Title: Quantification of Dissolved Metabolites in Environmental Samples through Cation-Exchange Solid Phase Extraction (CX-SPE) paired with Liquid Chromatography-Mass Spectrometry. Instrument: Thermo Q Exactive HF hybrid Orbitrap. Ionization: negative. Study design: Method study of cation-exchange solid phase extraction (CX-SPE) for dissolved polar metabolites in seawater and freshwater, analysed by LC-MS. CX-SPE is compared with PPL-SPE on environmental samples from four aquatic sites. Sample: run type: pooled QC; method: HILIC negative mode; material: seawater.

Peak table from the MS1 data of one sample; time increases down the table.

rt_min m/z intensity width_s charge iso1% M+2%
4.85 78.973 4.5e4 120 - - -
4.87 139.032 2.2e5 26 - - -
4.87 100.960 5.2e4 100 - - -
4.88 162.030 4.8e4 40 - - -
4.90 122.035 2.2e5 11 - - -
4.90 94.040 7.1e4 17 - - -
4.90 93.972 4.4e4 12 - - -
4.91 286.913 8.4e4 35 - - -
4.91 382.208 4.8e4 16 - - -
4.93 205.051 4.2e4 93 - - -
4.93 247.061 4.0e4 8 - - -
4.94 72.992 1.4e5 40 - - -
4.94 61.004 4.2e4 8 - - -
4.96 61.002 7.3e4 8 - - -
4.96 147.019 4.7e4 26 - - -
4.98 208.935 2.0e5 108 - - -
4.98 167.053 1.6e5 83 - - -
4.98 102.027 6.2e4 36 - - -
4.98 265.896 6.1e4 13 - - -
4.98 94.962 4.7e4 42 - - -
4.98 379.139 3.8e4 21 - - -
4.99 122.024 1.7e5 32 - - -
4.99 168.992 1.4e5 36 - - -
4.99 135.044 5.0e4 19 - - -
4.99 128.009 4.1e4 9 - - -
4.99 419.187 4.1e4 16 - - -
4.99 101.035 3.8e4 40 - - -
5.01 285.272 4.0e4 40 - - -
5.02 212.017 5.5e4 34 - - -
5.02 275.093 4.4e4 17 - - -
5.07 66.009 3.3e5 5 - - -
5.07 177.078 2.6e5 8 - - -
5.07 123.067 2.5e5 5 - - -
5.07 134.072 2.1e5 8 - - -
5.07 167.053 1.5e5 21 - - -
5.07 160.062 1.4e5 7 - - -
5.07 84.027 7.2e4 33 - - -
5.07 76.003 4.7e4 16 - - -
5.07 159.031 4.6e4 7 - - -
5.07 147.056 4.3e4 7 - - -
5.10 235.954 3.0e5 17 - - -
5.10 79.956 2.2e5 17 - - -
5.10 229.063 7.9e4 185 - - -
5.12 313.932 1.1e5 11 - - -
5.12 61.978 9.4e4 4 - - -
5.12 283.629 3.9e4 68 - - -
5.15 202.074 1.5e5 4 - - -
5.15 174.067 6.7e4 5 - - -
5.15 61.027 6.5e4 18 - - -
5.15 288.059 6.2e4 6 - - -
5.15 178.054 5.4e4 95 - - -
5.15 291.025 3.7e4 4 - - -
5.18 61.861 8.4e4 5 - - -
5.18 346.873 4.0e4 21 - - -
5.19 77.969 2.1e5 204 - - -
5.19 251.032 1.7e5 53 - - -
5.21 164.071 9.5e4 38 - - -
5.24 61.977 3.0e5 7 - - -
5.24 165.041 6.5e4 16 - - -
5.24 200.174 5.8e4 18 - - -
5.24 100.960 4.2e4 6 - - -
5.26 61.017 1.7e5 7 - - -
5.26 197.043 1.6e5 8 - - -
5.26 212.019 6.2e4 10 - - -
5.26 444.200 5.5e4 19 - - -
5.27 93.008 3.5e5 7 - - -
5.27 148.051 3.4e5 9 - - -
5.27 65.997 3.2e5 8 - - -
5.27 90.009 3.1e5 10 - - -
5.27 108.019 2.8e5 8 - - -
5.27 99.019 2.7e5 6 - - -
5.27 190.002 1.8e5 29 - - -
5.27 161.046 1.6e5 11 - - -
5.27 174.078 1.3e5 11 - - -
5.27 222.063 1.2e5 5 - - -
5.27 61.017 1.1e5 7 - - -
5.27 158.047 8.7e4 16 - - -
5.27 191.094 6.7e4 14 - - -
5.32 206.163 1.0e5 82 - - -
5.32 275.073 6.9e4 6 - - -
5.32 94.963 4.4e4 17 - - -
5.33 134.894 1.2e5 31 - - -
5.33 117.055 8.8e4 32 - - -
5.36 61.861 2.6e5 12 - - -
5.36 297.154 1.2e5 6 - - -
5.36 215.997 1.1e5 25 - - -
5.36 178.081 1.1e5 22 - - -
5.36 215.838 8.4e4 8 - - -
5.36 148.970 4.7e4 16 - - -
5.39 167.053 1.4e5 6 - - -
5.42 61.951 1.5e5 16 - - -
5.42 600.153 9.7e4 10 - - -
5.42 138.019 7.8e4 11 - - -
5.44 180.090 1.1e5 17 - - -
5.47 316.740 1.6e5 18 - - -
5.47 61.973 8.9e4 10 - - -
5.49 198.078 2.6e5 10 - - -
5.49 185.083 1.5e5 6 - - -
5.49 200.094 1.4e5 7 - - -
5.49 135.097 1.3e5 16 - - -
5.49 605.215 1.3e5 35 - - -
5.49 62.023 1.2e5 17 - - -
5.49 62.032 1.1e5 9 - - -
5.50 148.952 2.0e5 48 - - -
5.50 188.904 1.3e5 18 - - -
5.52 124.051 3.5e5 8 - - -
5.52 150.067 3.2e5 17 - - -
5.52 144.056 3.1e5 7 - - -
5.52 175.062 3.0e5 7 - - -
5.52 202.073 2.5e5 7 - - -
5.52 187.062 2.5e5 6 - - -
5.52 160.062 2.4e5 7 - - -
5.52 61.961 2.4e5 9 - - -
5.52 225.090 2.3e5 6 - - -
5.52 184.062 2.1e5 6 - - -
5.52 173.083 1.9e5 7 - - -
5.52 189.078 1.8e5 7 - - -
5.52 146.072 1.7e5 15 - - -
5.52 213.089 1.6e5 7 - - -
5.52 119.024 1.4e5 5 - - -
5.52 183.067 1.3e5 6 - - -
5.53 61.116 2.3e5 34 - - -
5.55 162.078 3.4e5 10 - - -
5.55 111.056 3.1e5 6 - - -
5.55 177.078 2.9e5 6 - - -
5.55 95.024 2.5e5 8 - - -
5.55 149.046 2.1e5 7 - - -
5.55 161.046 2.1e5 7 - - -
5.55 134.072 1.9e5 5 - - -
5.55 121.040 1.8e5 7 - - -
5.55 137.035 1.2e5 7 - - -
5.58 112.998 1.4e5 19 - - -
5.58 215.838 1.2e5 12 - - -
5.59 186.906 2.0e5 27 - - -
5.59 62.006 2.0e5 6 - - -
5.59 61.969 2.0e5 16 - - -
5.59 61.968 1.4e5 9 - - -
5.62 304.087 3.1e5 26 - - -
5.62 209.999 1.1e5 14 - - -
5.64 62.001 1.3e5 10 - - -
5.64 117.019 1.1e5 17 - - -
5.64 139.965 9.1e4 7 - - -
5.66 90.009 2.5e5 5 - - -
5.67 175.062 3.0e5 5 - - -
5.67 227.202 2.8e5 199 - - -
5.67 123.056 2.6e5 5 - - -
5.67 162.067 1.7e5 5 - - -
5.67 339.905 1.5e5 33 - - -
5.67 339.201 1.4e5 49 - - -
5.70 110.035 2.9e5 5 - - -
5.70 61.951 2.6e5 24 - - -
5.70 107.024 2.1e5 5 - - -
5.70 227.450 2.0e5 18 - - -
5.70 146.035 1.2e5 5 - - -
5.73 61.975 2.6e5 17 - - -
5.73 101.980 1.4e5 24 - - -
5.75 227.454 1.7e5 28 - - -
5.76 62.023 2.6e5 24 - - -
5.76 62.006 2.1e5 12 - - -
5.76 394.126 1.8e5 24 - - -
5.76 249.971 1.2e5 54 - - -
5.76 196.065 1.1e5 75 - - -
5.78 479.104 1.8e5 24 - - -
5.78 115.920 1.7e5 20 - - -
5.78 213.073 1.5e5 6 - - -
5.79 112.985 2.7e5 21 - - -
5.79 231.944 2.6e5 28 - - -
5.79 88.003 2.0e5 28 - - -
5.79 167.053 1.8e5 33 - - -
5.82 358.055 1.9e5 22 - - -
5.82 215.997 1.6e5 16 - - -
5.84 339.929 1.3e5 15 - - -
5.85 178.081 2.5e5 5 - - -
5.85 205.007 1.8e5 5 - - -
5.85 122.024 1.6e5 20 - - -
5.87 103.039 3.5e5 4 - - -
5.87 164.071 3.1e5 7 - - -
5.87 123.901 1.0e5 9 - - -
5.87 473.284 7.7e4 61 - - -
5.88 186.078 2.8e5 8 - - -
5.88 122.035 2.1e5 8 - - -
5.88 135.097 2.0e5 5 - - -
5.88 61.116 1.8e5 29 - - -
5.88 198.078 1.7e5 7 - - -
5.88 172.062 1.7e5 5 - - -
5.88 162.067 1.6e5 7 - - -
5.88 144.056 1.6e5 6 - - -
5.88 164.065 1.4e5 6 - - -
5.88 160.051 1.3e5 5 - - -
5.88 169.053 7.4e4 15 - - -
5.88 107.037 6.8e4 11 - - -
5.90 117.055 1.9e5 7 - - -
5.90 172.122 1.2e5 8 - - -
5.90 168.992 5.2e4 23 - - -
5.90 250.145 3.6e4 31 - - -
5.91 235.954 3.6e5 10 - - -
5.91 133.065 6.2e4 58 - - -
5.91 110.939 5.9e4 130 - - -
5.91 258.922 5.5e4 38 - - -
5.93 187.007 3.3e5 8 - - -
5.93 313.932 1.2e5 12 - - -
5.93 201.510 7.5e4 14 - - -
5.93 196.025 5.2e4 79 - - -
5.93 174.067 5.0e4 8 - - -
5.93 212.878 4.7e4 54 - - -
5.94 258.045 5.2e4 8 - - -
5.94 241.997 4.8e4 39 - - -
5.94 228.205 4.3e4 49 - - -
5.94 183.008 3.7e4 11 - - -
5.96 139.059 1.8e5 21 - - -
5.96 265.149 7.3e4 51 - - -
5.96 158.126 4.9e4 27 - - -
5.96 99.044 4.3e4 51 - - -
5.98 91.039 5.6e4 22 - - -
5.98 104.024 5.4e4 8 - - -
6.01 134.020 5.8e4 14 - - -
6.02 152.071 5.2e4 84 - - -
6.06 224.013 1.1e5 63 - - -
6.06 168.030 4.0e4 12 - - -
6.07 161.035 1.6e5 17 - - -
6.07 337.332 6.4e4 40 - - -
6.07 100.960 5.8e4 23 - - -
6.07 199.007 4.5e4 6 - - -
6.07 94.963 4.1e4 8 - - -
6.07 160.892 3.8e4 22 - - -
6.07 198.954 3.8e4 53 - - -
6.09 200.174 5.4e4 34 - - -
6.09 233.155 4.5e4 65 - - -
6.09 239.093 3.9e4 41 - - -
6.10 61.027 5.4e4 16 - - -
6.12 221.985 5.6e4 11 - - -
6.12 127.076 4.5e4 30 - - -
6.15 79.956 2.1e5 50 - - -
6.16 194.004 7.4e4 16 - - -
6.18 61.002 1.3e5 5 - - -
6.18 139.937 4.3e4 9 - - -
6.20 110.035 3.6e5 18 - - -
6.20 134.035 3.6e5 55 - - -
6.20 124.051 3.4e5 26 - - -
6.20 65.997 3.1e5 4 - - -
6.20 111.055 2.6e5 14 - - -
6.20 99.019 2.6e5 4 - - -
6.20 66.009 2.6e5 7 - - -
6.20 138.067 2.1e5 14 - - -
6.20 97.040 1.9e5 8 - - -
6.20 108.056 1.7e5 18 - - -
6.20 76.987 1.6e5 7 - - -
6.20 125.035 1.4e5 11 - - -
6.20 108.019 1.3e5 8 - - -
6.20 134.072 1.2e5 11 - - -
6.20 104.024 1.1e5 4 - - -
6.20 69.008 9.7e4 9 - - -
6.20 98.035 9.1e4 6 - - -
6.20 152.046 9.0e4 9 - - -
6.20 138.030 8.4e4 6 - - -
6.20 127.051 8.3e4 16 - - -
6.20 140.046 6.2e4 9 - - -
6.20 94.004 6.1e4 7 - - -
6.20 137.046 6.0e4 21 - - -
6.20 379.139 5.2e4 37 - - -
6.20 187.073 5.2e4 16 - - -
6.20 115.014 5.1e4 9 - - -
6.20 150.030 5.1e4 19 - - -
6.20 93.045 4.7e4 32 - - -
6.20 366.036 4.2e4 23 - - -
6.21 61.997 2.3e5 6 - - -
6.21 226.109 1.2e5 68 - - -
6.21 210.060 1.2e5 25 - - -
6.21 110.024 9.5e4 66 - - -
6.21 109.051 6.7e4 12 - - -
6.21 136.991 6.2e4 19 - - -
6.21 165.041 5.4e4 20 - - -
6.21 78.973 5.2e4 123 - - -
6.21 170.082 5.0e4 71 - - -
6.21 93.017 3.9e4 60 - - -
6.23 254.104 3.8e4 17 - - -
6.24 163.062 3.6e5 12 - - -
6.24 118.040 3.2e5 14 - - -
6.24 183.004 3.2e5 13 - - -
6.24 159.067 2.9e5 13 1 13 -
6.24 150.067 2.8e5 31 - - -
6.24 147.067 2.8e5 13 - - -
6.24 186.078 2.8e5 13 - - -
6.24 122.035 2.5e5 8 - - -
6.24 90.009 2.2e5 5 - - -
6.24 172.062 1.9e5 7 - - -
6.24 144.056 1.8e5 12 - - -
6.24 162.067 1.8e5 12 - - -
6.24 116.025 1.8e5 4 - - -
6.24 177.078 1.7e5 13 - - -
6.24 175.062 1.7e5 13 - - -
6.24 146.072 1.7e5 12 - - -
6.24 123.067 1.6e5 7 - - -
6.24 198.079 1.6e5 12 - - -
6.24 162.078 1.5e5 12 - - -
6.24 189.078 1.5e5 12 - - -
6.24 89.014 1.5e5 11 - - -
6.24 173.083 1.5e5 21 - - -
6.24 149.046 1.4e5 14 - - -
6.24 161.083 1.4e5 12 - - -
6.24 121.040 1.4e5 24 - - -
6.24 119.061 1.2e5 12 - - -
6.24 160.051 1.1e5 7 - - -
6.24 202.073 1.1e5 5 - - -
6.24 146.035 1.1e5 13 - - -
6.24 133.040 1.0e5 6 - - -
6.24 185.083 1.0e5 49 - - -
6.24 119.024 1.0e5 6 - - -
6.24 190.073 1.0e5 9 - - -
6.24 225.090 1.0e5 12 - - -
6.24 200.094 9.9e4 10 - - -
6.24 216.089 9.9e4 10 - - -
6.24 174.078 9.7e4 12 - - -
6.24 239.106 9.6e4 6 - - -
6.24 188.094 9.2e4 5 - - -
6.24 94.029 9.0e4 26 - - -
6.24 135.056 8.7e4 15 - - -
6.24 160.062 8.4e4 30 - - -
6.24 237.090 8.2e4 17 - - -
6.24 158.072 7.4e4 8 - - -
6.24 142.040 7.4e4 15 - - -
6.24 224.093 7.2e4 55 - - -
6.24 260.130 6.7e4 25 - - -
6.24 227.105 6.7e4 20 - - -
6.24 211.074 6.1e4 24 - - -
6.24 188.057 6.0e4 9 - - -
6.24 243.100 5.9e4 10 - - -
6.24 151.062 5.9e4 25 - - -
6.24 197.083 5.4e4 3 - - -
6.24 109.941 5.4e4 43 - - -
6.24 179.057 5.3e4 9 - - -
6.24 200.058 5.3e4 19 - - -
6.24 201.089 5.2e4 18 - - -
6.24 149.083 4.9e4 15 - - -
6.24 94.040 4.8e4 27 - - -
6.24 255.101 4.7e4 30 - - -
6.24 223.074 4.3e4 21 - - -
6.24 193.073 4.3e4 15 - - -
6.24 312.173 4.2e4 46 - - -
6.24 176.057 3.7e4 19 - - -
6.26 199.074 7.1e4 5 - - -
6.26 123.019 5.8e4 28 - - -
6.26 212.132 5.3e4 113 - - -
6.26 191.057 5.1e4 33 - - -
6.26 117.045 5.1e4 24 - - -
6.26 94.996 5.0e4 33 - - -
6.26 242.105 4.1e4 27 - - -
6.27 101.042 3.8e4 53 - - -
6.29 225.077 5.3e4 18 - - -
6.29 153.981 4.6e4 23 - - -
6.31 171.102 5.9e4 39 - - -
6.31 61.010 3.8e4 25 - - -
6.32 93.008 1.5e5 16 - - -
6.32 279.040 1.2e5 16 - - -
6.32 248.055 1.1e5 66 - - -
6.32 243.063 8.3e4 18 - - -
6.32 108.039 6.8e4 13 - - -
6.34 100.039 1.5e5 72 - - -
6.34 191.010 1.3e5 25 - - -
6.34 306.059 1.2e5 21 - - -
6.34 210.079 1.2e5 5 - - -
6.34 226.018 6.3e4 13 - - -
6.34 82.960 4.1e4 44 - - -
6.34 172.051 3.8e4 17 - - -
6.35 202.991 7.6e4 22 - - -
6.35 167.002 6.1e4 8 - - -
6.35 97.999 5.3e4 7 - - -
6.35 281.037 4.8e4 18 - - -
6.35 162.030 4.7e4 48 - - -
6.37 111.019 3.5e5 22 - - -
6.37 242.177 1.3e5 69 - - -
6.37 132.867 9.4e4 58 - - -
6.37 228.089 7.5e4 22 - - -
6.37 288.059 5.3e4 30 - - -
6.37 158.035 4.7e4 15 - - -
6.37 212.020 4.7e4 12 - - -
6.37 152.035 4.0e4 101 - - -
6.37 94.963 3.8e4 12 - - -
6.39 79.956 3.0e5 33 - - -
6.39 167.053 1.4e5 24 - - -
6.39 137.024 4.0e4 13 - - -
6.39 227.445 3.7e4 11 - - -
6.40 61.002 2.6e5 7 - - -
6.40 275.093 5.1e4 27 - - -
6.40 205.051 3.9e4 17 - - -
6.40 212.134 3.7e4 6 - - -
6.42 230.105 5.6e4 27 - - -
6.42 188.004 5.1e4 21 - - -
6.42 229.085 4.8e4 16 - - -
6.42 221.155 4.6e4 51 - - -
6.43 148.952 1.6e5 239 - - -
6.43 122.035 1.6e5 6 - - -
6.43 112.040 5.9e4 30 - - -
6.43 632.258 3.9e4 40 - - -
6.45 164.035 1.9e5 24 - - -
6.45 123.067 1.0e5 11 - - -
6.45 134.072 9.8e4 12 - - -
6.45 107.037 5.3e4 26 - - -
6.45 94.997 4.9e4 51 - - -
6.48 134.972 4.3e4 61 - - -
